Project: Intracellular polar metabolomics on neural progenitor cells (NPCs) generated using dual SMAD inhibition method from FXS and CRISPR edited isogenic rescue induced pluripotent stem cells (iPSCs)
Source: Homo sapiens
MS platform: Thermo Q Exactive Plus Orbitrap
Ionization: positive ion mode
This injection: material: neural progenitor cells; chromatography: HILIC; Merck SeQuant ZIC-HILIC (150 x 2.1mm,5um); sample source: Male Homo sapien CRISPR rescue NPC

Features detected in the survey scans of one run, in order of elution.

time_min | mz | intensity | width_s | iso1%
7.19 | 119.086 | 8.9e4 | 61 | -
7.19 | 126.066 | 7.8e4 | 41 | -
7.19 | 163.098 | 5.4e4 | 14 | -
7.21 | 385.128 | 2.9e5 | 17 | -
7.21 | 141.121 | 1.6e5 | 44 | -
7.21 | 203.223 | 6.5e4 | 30 | -
7.21 | 196.116 | 6.0e4 | 21 | -
7.21 | 156.077 | 5.3e4 | 16 | -
7.21 | 163.133 | 4.3e4 | 13 | -
7.24 | 261.126 | 5.7e5 | 17 | -
7.24 | 276.066 | 2.3e5 | 9 | -
7.24 | 169.072 | 7.9e4 | 40 | -
7.24 | 152.082 | 7.2e4 | 19 | -
7.24 | 226.107 | 5.4e4 | 16 | -
7.26 | 163.053 | 7.2e5 | 54 | 11
7.26 | 213.123 | 5.7e5 | 26 | -
7.26 | 166.053 | 4.3e5 | 13 | -
7.26 | 150.128 | 2.1e5 | 21 | -
7.26 | 274.092 | 8.3e4 | 16 | -
7.26 | 116.144 | 6.7e4 | 40 | -
7.26 | 75.057 | 5.1e4 | 9 | -
7.26 | 124.052 | 4.7e4 | 9 | -
7.28 | 402.144 | 2.8e5 | 17 | -
7.28 | 141.051 | 2.1e5 | 24 | -
7.28 | 101.017 | 1.9e5 | 10 | -
7.28 | 340.099 | 9.8e4 | 10 | -
7.28 | 149.026 | 7.4e4 | 9 | -
7.28 | 82.066 | 7.3e4 | 11 | -
7.31 | 284.196 | 1.8e5 | 14 | -
7.33 | 177.102 | 3.9e5 | 23 | -
7.33 | 194.129 | 2.6e5 | 33 | -
7.33 | 167.154 | 2.2e5 | 106 | -
7.33 | 428.275 | 1.6e5 | 16 | -
7.33 | 167.118 | 1.5e5 | 26 | -
7.33 | 179.118 | 1.5e5 | 97 | -
7.33 | 118.091 | 1.4e5 | 10 | -
7.33 | 222.123 | 8.7e4 | 23 | -
7.33 | 339.112 | 7.8e4 | 10 | -
7.33 | 220.133 | 7.3e4 | 43 | -
7.33 | 228.134 | 6.9e4 | 47 | -
7.33 | 174.103 | 5.9e4 | 20 | -
7.33 | 245.113 | 5.4e4 | 30 | -
7.36 | 91.055 | 2.1e5 | 9 | -
7.36 | 173.021 | 2.1e5 | 11 | -
7.36 | 144.102 | 1.9e5 | 39 | -
7.36 | 203.102 | 1.6e5 | 17 | -
7.36 | 291.021 | 1.6e5 | 10 | -
7.36 | 279.118 | 1.1e5 | 10 | -
7.36 | 227.102 | 8.8e4 | 43 | -
7.36 | 150.103 | 8.6e4 | 43 | -
7.36 | 474.292 | 7.7e4 | 10 | -
7.36 | 218.129 | 6.8e4 | 20 | -
7.36 | 520.508 | 6.7e4 | 19 | -
7.36 | 186.160 | 6.3e4 | 14 | -
7.36 | 87.056 | 5.9e4 | 11 | -
7.38 | 344.091 | 5.9e5 | 9 | -
7.38 | 269.039 | 4.1e5 | 11 | -
7.38 | 98.984 | 2.4e5 | 13 | -
7.38 | 137.059 | 1.9e5 | 112 | -
7.38 | 127.050 | 1.7e5 | 11 | -
7.38 | 380.112 | 1.6e5 | 13 | -
7.38 | 122.027 | 1.5e5 | 14 | -
7.38 | 325.035 | 1.0e5 | 9 | -
7.38 | 140.011 | 7.9e4 | 6 | -
7.38 | 192.138 | 6.3e4 | 20 | -
7.38 | 207.017 | 5.7e4 | 17 | -
7.38 | 142.123 | 5.6e4 | 11 | -
7.38 | 128.143 | 5.6e4 | 20 | -
7.40 | 184.030 | 9.3e4 | 31 | -
7.40 | 333.168 | 8.0e4 | 10 | -
7.40 | 429.207 | 7.9e4 | 7 | -
7.40 | 208.108 | 7.7e4 | 24 | -
7.40 | 80.948 | 7.6e4 | 29 | -
7.40 | 305.157 | 7.3e4 | 27 | -
7.40 | 268.118 | 7.3e4 | 27 | -
7.40 | 116.090 | 5.9e4 | 10 | -
7.40 | 305.303 | 5.6e4 | 20 | -
7.40 | 164.070 | 5.1e4 | 24 | -
7.43 | 384.149 | 8.3e4 | 13 | -
7.43 | 196.014 | 7.4e4 | 13 | -
7.43 | 243.029 | 6.5e4 | 9 | -
7.43 | 136.056 | 5.5e4 | 13 | -
7.45 | 168.076 | 2.6e5 | 9 | -
7.45 | 212.086 | 2.4e5 | 26 | -
7.45 | 254.069 | 2.1e5 | 11 | -
7.45 | 138.055 | 1.8e5 | 36 | -
7.45 | 222.097 | 8.1e4 | 17 | -
7.45 | 270.148 | 5.6e4 | 13 | -
7.48 | 158.154 | 3.7e5 | 33 | -
7.48 | 401.158 | 2.4e5 | 21 | -
7.48 | 236.150 | 2.2e5 | 13 | -
7.48 | 241.032 | 1.4e5 | 14 | -
7.48 | 287.060 | 1.4e5 | 14 | -
7.48 | 332.075 | 7.7e4 | 9 | -
7.48 | 117.066 | 6.9e4 | 19 | -
7.50 | 262.128 | 3.6e5 | 11 | -
7.50 | 91.055 | 2.4e5 | 9 | -
7.50 | 304.086 | 1.7e5 | 14 | -
7.50 | 282.118 | 1.1e5 | 13 | -
7.50 | 264.107 | 7.4e4 | 7 | -
